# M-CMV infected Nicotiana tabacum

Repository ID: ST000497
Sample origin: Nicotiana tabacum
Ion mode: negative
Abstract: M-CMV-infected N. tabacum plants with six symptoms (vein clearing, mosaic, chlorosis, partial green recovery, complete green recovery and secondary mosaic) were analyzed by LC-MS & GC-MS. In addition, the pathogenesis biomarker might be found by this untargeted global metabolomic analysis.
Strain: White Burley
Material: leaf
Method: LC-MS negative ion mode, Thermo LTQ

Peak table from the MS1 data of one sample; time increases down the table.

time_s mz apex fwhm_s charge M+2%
43 602.2 1.4e3 5 - -
43 154.0 4.6e3 3 - -
43 540.9 3.5e3 2 - -
43 463.0 3.2e3 5 - -
43 482.0 2.5e3 3 - -
43 464.0 2.5e3 3 - -
43 645.7 2.3e3 3 - -
43 402.0 2.1e3 4 - -
43 539.9 2.1e3 5 - -
43 523.9 2.0e3 4 - -
43 196.1 1.9e3 5 - -
43 445.8 1.9e3 7 - -
43 348.3 1.6e3 5 - -
43 675.0 1.5e3 4 - -
43 467.0 1.5e3 6 - -
44 300.8 4.5e3 7 - -
44 256.9 4.5e3 3 - -
44 393.1 3.8e3 6 - -
44 485.8 3.6e3 2 - -
44 356.9 3.5e3 5 - -
44 346.0 3.4e3 4 - -
44 418.3 3.2e3 5 - -
44 480.0 3.1e3 4 - -
44 422.0 2.9e3 4 - -
44 538.9 2.9e3 3 - -
44 340.2 2.8e3 5 - -
44 478.9 2.7e3 4 - -
44 295.0 2.4e3 6 - -
44 347.7 2.3e3 3 1 -
44 338.1 2.1e3 6 - -
44 522.9 2.1e3 3 - -
44 273.0 2.0e3 9 - -
44 562.0 1.8e3 2 - -
44 483.9 1.7e3 6 - -
44 465.0 1.7e3 3 - -
44 500.9 1.7e3 5 - -
44 531.1 1.7e3 5 - -
44 561.1 1.7e3 5 - -
44 176.1 1.6e3 7 - -
44 431.0 1.6e3 4 - -
